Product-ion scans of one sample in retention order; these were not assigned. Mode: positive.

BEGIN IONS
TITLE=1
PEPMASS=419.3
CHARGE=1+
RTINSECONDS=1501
419.2 26
402.9 6
402.1 7
333.2 9
295.2 7
294.1 28
293.1 100
277.3 4
171.0 7
END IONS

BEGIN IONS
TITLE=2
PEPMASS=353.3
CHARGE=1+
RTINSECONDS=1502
353.3 62
335.9 25
335.2 36
334.5 14
326.2 14
324.3 24
319.4 21
310.2 13
309.2 31
308.2 20
295.2 31
279.2 15
272.7 26
261.3 19
235.1 20
227.3 100
197.1 11
141.4 14
END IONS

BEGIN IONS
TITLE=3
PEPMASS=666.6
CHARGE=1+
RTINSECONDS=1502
649.2 37
625.1 14
622.3 23
618.0 15
611.3 27
607.3 100
606.6 30
598.1 28
567.7 28
541.0 13
530.4 24
528.8 28
478.6 19
416.2 18
356.3 24
303.5 15
273.6 41
233.1 16
END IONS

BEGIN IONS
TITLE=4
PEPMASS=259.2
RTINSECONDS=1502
259.0 38
244.1 6
241.1 100
238.5 4
230.0 8
227.0 6
217.8 22
217.1 15
199.0 6
193.0 7
185.1 7
159.1 5
147.0 8
END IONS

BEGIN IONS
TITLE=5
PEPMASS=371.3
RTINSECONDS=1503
371.4 6
354.5 16
353.9 45
353.1 22
329.1 11
303.9 4
265.1 6
259.0 100
241.0 27
228.1 28
226.9 31
147.0 35
128.9 43
110.9 11
END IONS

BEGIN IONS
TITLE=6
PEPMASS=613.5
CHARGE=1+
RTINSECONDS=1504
596.5 25
595.7 100
595.1 96
585.5 25
577.3 61
571.7 27
539.2 84
520.1 54
495.4 19
479.4 19
475.5 20
462.5 47
443.3 28
437.0 43
362.3 41
319.0 39
287.1 27
277.0 24
END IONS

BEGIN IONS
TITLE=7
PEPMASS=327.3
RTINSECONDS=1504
327.1 100
309.2 48
291.3 11
271.3 11
269.2 5
266.9 5
265.7 6
251.2 6
249.1 7
233.0 29
229.2 20
228.2 7
227.1 6
214.9 22
171.0 7
153.2 9
125.0 7
123.2 5
END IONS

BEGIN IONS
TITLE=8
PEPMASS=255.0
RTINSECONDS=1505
255.0 17
240.0 11
239.1 8
237.2 25
236.2 11
234.0 8
219.2 9
213.9 7
213.0 14
212.2 13
197.0 8
173.1 6
172.2 8
171.2 8
130.2 26
109.0 6
95.0 6
87.9 100
END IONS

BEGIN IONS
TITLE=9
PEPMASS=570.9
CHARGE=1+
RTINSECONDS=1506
553.4 5
540.0 5
319.0 12
317.9 31
316.9 100
END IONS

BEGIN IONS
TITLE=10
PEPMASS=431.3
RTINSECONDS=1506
431.3 35
413.3 100
389.3 7
362.9 6
END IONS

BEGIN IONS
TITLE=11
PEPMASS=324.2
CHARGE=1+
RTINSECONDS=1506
307.2 6
269.1 100
268.1 28
END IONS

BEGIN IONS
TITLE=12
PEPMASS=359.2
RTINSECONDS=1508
359.3 100
342.2 5
341.2 46
331.1 4
328.2 9
324.2 4
323.6 5
319.2 4
318.0 26
317.2 15
313.3 15
304.5 4
301.1 4
299.0 6
278.3 14
247.1 4
237.2 4
233.2 17
END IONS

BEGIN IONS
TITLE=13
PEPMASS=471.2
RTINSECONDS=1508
471.2 24
461.5 11
453.5 7
452.9 13
452.2 28
447.9 11
447.4 11
430.1 100
407.4 5
358.0 12
352.1 8
334.6 9
308.2 9
299.2 10
285.1 6
246.9 6
217.9 76
177.0 10
END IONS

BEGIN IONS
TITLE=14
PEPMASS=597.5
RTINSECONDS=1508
597.5 24
580.2 61
578.8 53
553.3 29
550.4 26
539.1 27
529.7 31
525.6 31
523.4 99
515.6 60
485.0 33
473.3 36
469.6 23
414.3 18
386.1 35
369.4 100
311.1 26
295.0 18
END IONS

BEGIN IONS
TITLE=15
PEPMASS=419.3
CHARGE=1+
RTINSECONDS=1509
419.2 25
410.9 5
401.2 16
391.5 4
347.9 5
333.2 5
294.1 14
293.1 100
292.0 5
199.3 7
END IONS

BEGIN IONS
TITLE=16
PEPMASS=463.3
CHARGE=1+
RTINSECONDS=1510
463.3 100
445.8 7
445.1 17
444.2 5
417.2 5
405.8 8
403.0 6
383.1 5
380.3 7
378.3 5
377.3 5
338.1 11
337.1 86
286.2 17
275.5 5
249.4 7
199.1 14
168.0 7
END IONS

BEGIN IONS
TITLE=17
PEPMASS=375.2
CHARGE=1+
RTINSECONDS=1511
375.3 100
358.3 7
357.2 45
356.2 3
345.6 3
333.2 6
329.2 4
319.1 4
315.1 5
307.2 6
292.1 5
285.2 4
273.2 5
260.0 5
249.1 41
226.2 4
213.2 32
172.1 4
END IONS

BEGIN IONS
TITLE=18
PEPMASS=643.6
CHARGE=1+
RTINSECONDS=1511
626.2 24
625.3 100
607.3 51
606.5 22
602.0 40
598.1 25
579.2 26
575.0 48
562.4 56
561.3 30
553.3 24
527.2 19
519.1 21
485.7 26
476.6 25
465.4 29
457.9 19
295.2 75
END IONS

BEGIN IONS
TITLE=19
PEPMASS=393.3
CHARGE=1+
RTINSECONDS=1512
393.5 100
376.2 9
375.2 40
360.2 6
357.2 6
351.6 26
333.8 9
324.1 6
285.2 29
281.2 41
280.6 10
271.4 11
266.9 10
238.1 7
166.9 11
151.0 9
149.1 10
122.1 9
END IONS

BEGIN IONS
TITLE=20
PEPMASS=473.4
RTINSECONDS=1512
473.4 37
456.4 11
455.2 30
454.3 11
446.5 5
431.9 13
431.3 73
430.6 27
417.8 5
413.3 100
392.3 11
386.3 12
356.6 6
321.3 5
311.1 18
295.0 15
250.1 6
217.8 6
END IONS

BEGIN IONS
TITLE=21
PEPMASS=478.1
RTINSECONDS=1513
478.4 21
461.3 4
459.7 9
373.1 5
311.6 7
311.1 100
299.9 10
197.0 4
END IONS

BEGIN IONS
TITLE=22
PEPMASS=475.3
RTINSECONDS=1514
475.4 100
458.1 4
457.4 13
442.2 2
439.5 3
433.5 11
432.4 17
431.3 12
428.9 4
419.3 4
416.8 4
415.2 9
414.3 6
317.2 2
313.5 5
307.9 3
298.1 11
296.2 4
END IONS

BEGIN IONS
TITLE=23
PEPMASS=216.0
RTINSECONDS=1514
216.2 19
215.7 6
197.9 32
174.9 100
174.1 4
173.0 5
END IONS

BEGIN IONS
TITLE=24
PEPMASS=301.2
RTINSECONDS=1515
301.1 47
291.4 6
283.0 95
282.3 5
273.1 7
272.2 8
264.8 6
259.4 5
258.2 7
255.1 100
245.2 5
225.3 4
213.1 5
211.0 5
199.0 5
185.0 5
173.1 77
165.9 17
END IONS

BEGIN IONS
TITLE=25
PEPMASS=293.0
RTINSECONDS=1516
293.2 30
289.1 4
277.3 4
275.1 24
274.3 4
264.3 5
262.8 6
251.9 7
247.2 5
220.2 22
219.2 100
210.2 11
181.5 4
177.0 5
174.8 4
END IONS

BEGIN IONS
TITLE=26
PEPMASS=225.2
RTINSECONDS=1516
225.2 100
210.2 36
207.2 45
204.2 24
197.0 29
184.0 78
183.1 74
182.2 10
181.0 16
178.0 15
175.2 15
165.9 8
165.0 13
142.9 8
134.1 7
125.2 7
100.0 76
83.1 10
END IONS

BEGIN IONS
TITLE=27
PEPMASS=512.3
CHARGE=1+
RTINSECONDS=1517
512.4 24
502.7 70
495.0 42
494.4 100
493.6 97
480.2 31
460.4 22
449.3 36
443.6 25
430.0 51
425.2 17
397.3 36
365.4 75
361.2 53
345.4 76
312.3 62
297.1 25
257.1 46
END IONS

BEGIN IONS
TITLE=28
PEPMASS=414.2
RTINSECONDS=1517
414.4 74
397.1 85
396.3 31
395.2 7
382.3 7
372.9 5
372.2 30
369.1 100
367.2 6
354.2 18
346.3 5
330.3 6
302.2 5
301.1 66
278.0 9
251.1 5
189.1 6
170.9 6
END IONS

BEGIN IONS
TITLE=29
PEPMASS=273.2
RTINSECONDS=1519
273.2 14
259.1 12
255.2 16
252.4 13
241.0 100
231.2 5
230.5 7
227.9 30
227.0 4
217.0 10
215.2 4
213.2 9
199.0 45
185.0 12
161.0 46
143.1 20
END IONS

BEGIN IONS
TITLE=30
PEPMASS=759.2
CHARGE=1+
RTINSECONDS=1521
700.2 10
692.6 13
677.2 13
650.6 8
617.7 8
533.6 14
392.2 59
391.2 100
369.2 5
END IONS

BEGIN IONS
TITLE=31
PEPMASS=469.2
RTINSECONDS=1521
469.5 69
451.4 22
450.9 27
433.8 20
432.9 29
428.4 51
427.9 47
422.3 36
411.1 41
409.3 51
378.2 30
369.0 20
356.0 100
308.7 17
307.1 34
302.4 24
243.2 32
177.2 31
END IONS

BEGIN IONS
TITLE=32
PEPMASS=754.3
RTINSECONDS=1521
724.6 41
698.4 89
697.2 13
694.0 100
693.1 44
691.9 22
672.4 8
649.9 19
633.5 42
573.0 6
430.1 11
406.4 23
403.4 7
END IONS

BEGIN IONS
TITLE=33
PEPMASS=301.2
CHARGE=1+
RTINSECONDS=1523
284.2 12
260.3 6
256.1 100
255.3 10
174.0 63
173.1 44
END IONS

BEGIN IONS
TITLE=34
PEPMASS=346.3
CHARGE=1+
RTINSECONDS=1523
346.3 51
331.4 8
329.1 9
328.3 10
302.4 14
283.2 9
265.3 22
264.2 100
257.3 71
240.4 9
239.2 47
200.1 35
187.2 13
183.2 9
170.3 14
169.0 8
117.8 24
104.9 13
END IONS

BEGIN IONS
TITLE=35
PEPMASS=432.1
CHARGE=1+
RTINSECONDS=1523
432.2 71
415.3 7
414.3 74
413.3 100
408.7 8
391.3 20
388.3 7
373.3 7
371.4 11
359.1 14
295.1 7
271.3 9
270.1 16
269.0 7
257.2 6
234.3 7
141.9 10
137.0 6
END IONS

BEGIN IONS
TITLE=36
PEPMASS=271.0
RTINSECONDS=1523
271.2 13
253.1 12
225.9 100
165.9 4
END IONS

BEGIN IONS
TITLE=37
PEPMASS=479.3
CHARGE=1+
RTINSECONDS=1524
462.0 5
367.1 100
318.1 20
317.0 18
205.2 4
END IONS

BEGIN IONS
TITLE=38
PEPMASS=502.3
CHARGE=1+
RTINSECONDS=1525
485.2 12
456.9 53
316.9 19
295.2 100
END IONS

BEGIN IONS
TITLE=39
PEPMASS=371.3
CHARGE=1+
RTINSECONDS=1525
371.3 8
354.0 5
353.2 8
330.1 6
329.1 100
328.1 25
259.0 34
240.9 20
227.1 5
146.9 25
129.0 21
110.9 7
END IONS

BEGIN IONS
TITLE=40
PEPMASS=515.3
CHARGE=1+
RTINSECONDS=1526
498.3 4
497.3 11
496.5 4
473.5 10
456.9 7
317.0 4
295.1 100
269.4 4
END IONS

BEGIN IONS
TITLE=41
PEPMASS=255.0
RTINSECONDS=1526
255.1 30
240.1 9
237.3 32
235.9 18
235.0 13
233.9 20
226.1 11
219.5 11
214.0 10
213.1 33
212.1 11
199.2 9
185.3 13
173.0 30
149.2 12
130.1 17
109.0 9
87.9 100
END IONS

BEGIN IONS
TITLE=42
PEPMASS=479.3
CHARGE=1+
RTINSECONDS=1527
368.1 20
367.1 100
366.2 4
319.2 8
318.2 19
317.1 13
205.0 6
END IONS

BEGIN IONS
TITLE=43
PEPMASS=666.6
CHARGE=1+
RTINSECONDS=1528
648.1 24
639.1 18
618.2 24
607.5 100
606.4 52
585.8 10
578.4 9
547.3 24
513.4 9
508.8 12
493.6 9
487.5 8
443.4 9
411.3 7
356.4 8
355.3 8
302.0 8
267.3 10
END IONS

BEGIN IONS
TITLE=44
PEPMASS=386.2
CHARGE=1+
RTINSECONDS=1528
386.3 46
370.2 100
369.6 11
369.0 14
346.1 5
341.2 13
319.0 9
END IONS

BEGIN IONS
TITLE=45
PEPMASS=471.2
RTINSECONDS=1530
471.4 10
453.3 47
452.4 17
447.6 10
430.1 100
426.3 6
412.2 8
403.3 7
398.4 6
397.4 6
389.2 8
380.4 8
358.1 7
312.3 9
302.1 5
270.8 5
217.9 77
176.8 21
END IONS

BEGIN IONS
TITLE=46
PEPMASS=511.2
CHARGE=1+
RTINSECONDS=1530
511.1 6
493.4 19
479.2 4
470.0 11
469.4 5
447.2 10
428.3 7
365.2 7
334.2 7
333.1 100
213.1 6
201.2 7
END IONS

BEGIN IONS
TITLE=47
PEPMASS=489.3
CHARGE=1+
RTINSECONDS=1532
489.5 65
471.3 35
452.3 11
447.3 9
446.3 9
433.4 10
430.5 10
429.4 9
421.0 18
403.9 10
348.9 13
338.1 15
322.5 14
317.1 21
311.2 100
255.3 9
236.1 9
211.0 11
END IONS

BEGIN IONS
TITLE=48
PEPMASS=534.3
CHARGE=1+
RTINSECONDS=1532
534.6 100
516.7 55
515.6 24
505.9 18
498.0 21
469.7 42
434.3 19
431.0 16
425.5 16
362.2 20
353.2 33
343.8 30
337.0 16
334.2 30
306.1 18
289.4 27
265.2 22
215.0 19
END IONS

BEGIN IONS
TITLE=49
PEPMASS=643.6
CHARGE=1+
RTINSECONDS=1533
643.6 31
626.4 22
625.4 100
607.7 44
607.0 11
600.0 11
584.7 7
575.6 18
560.9 10
548.0 6
541.7 17
521.5 9
495.0 7
392.0 26
387.0 14
375.2 12
350.3 13
336.1 17
END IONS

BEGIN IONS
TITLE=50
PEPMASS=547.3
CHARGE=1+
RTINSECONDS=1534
547.2 57
529.9 40
529.1 81
487.4 33
478.8 22
470.9 24
464.1 25
450.1 29
425.0 27
410.8 100
380.4 22
377.5 25
336.2 31
335.0 37
330.4 62
284.2 27
191.2 29
188.9 26
END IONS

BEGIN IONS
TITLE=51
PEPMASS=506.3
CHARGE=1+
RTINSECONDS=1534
489.2 10
450.8 5
447.4 4
425.2 5
321.1 5
312.3 100
311.2 42
291.1 4
271.2 5
END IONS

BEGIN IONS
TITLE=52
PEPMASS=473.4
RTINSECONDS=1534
473.3 9
456.2 5
455.1 13
432.0 6
431.2 100
413.3 64
311.3 5
295.4 5
END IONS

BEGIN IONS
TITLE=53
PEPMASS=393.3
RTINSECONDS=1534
393.2 87
384.2 8
376.2 8
375.2 56
361.2 11
351.1 7
335.3 12
312.0 7
311.1 8
281.1 100
280.0 10
276.1 10
261.0 10
259.1 16
241.2 9
163.1 10
151.0 17
148.9 13
END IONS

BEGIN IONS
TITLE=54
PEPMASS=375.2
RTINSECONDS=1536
375.3 100
360.3 6
357.1 34
347.2 9
343.4 6
333.9 5
317.4 5
315.3 8
311.4 5
307.0 12
292.2 11
290.2 5
283.1 5
249.0 26
248.2 4
234.1 5
213.1 36
196.1 6
END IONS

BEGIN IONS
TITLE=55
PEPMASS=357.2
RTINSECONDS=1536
357.3 6
342.4 5
341.1 14
315.3 6
301.1 100
END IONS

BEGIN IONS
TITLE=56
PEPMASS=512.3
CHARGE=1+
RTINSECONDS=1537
512.3 100
494.9 16
494.3 85
473.6 23
458.4 14
447.2 18
443.4 41
431.7 13
401.1 10
399.3 26
373.7 24
368.9 13
360.3 15
345.3 43
334.2 100
333.1 25
260.3 19
248.2 13
END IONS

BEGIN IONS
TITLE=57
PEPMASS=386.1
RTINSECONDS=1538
386.3 30
369.1 100
355.9 7
344.1 6
199.0 6
END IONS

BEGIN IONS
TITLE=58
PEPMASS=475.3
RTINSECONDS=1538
475.3 100
457.5 18
456.7 4
438.9 6
433.1 20
432.1 10
430.4 4
429.1 3
419.3 2
418.8 4
415.3 20
414.2 15
394.3 4
374.6 3
299.2 2
296.2 2
245.1 3
200.1 3
END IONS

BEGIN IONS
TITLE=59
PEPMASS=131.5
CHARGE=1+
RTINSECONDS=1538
131.1 19
119.2 28
113.0 9
110.7 100
109.8 6
END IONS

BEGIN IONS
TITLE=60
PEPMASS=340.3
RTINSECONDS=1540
340.4 34
325.0 5
323.3 6
322.1 70
298.9 5
298.3 100
280.3 69
263.3 31
257.4 7
256.3 6
245.0 10
228.2 15
210.1 44
207.1 5
196.1 8
179.2 5
151.1 5
142.2 6
END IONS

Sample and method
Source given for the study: sea water
Acquired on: TSQ Vantage (Thermo Scientific)
Setting: coastal bay, surface water
Material: surface seawater
Method: reverse phase LC, TSQ Vantage SRM, ESI
Dataset: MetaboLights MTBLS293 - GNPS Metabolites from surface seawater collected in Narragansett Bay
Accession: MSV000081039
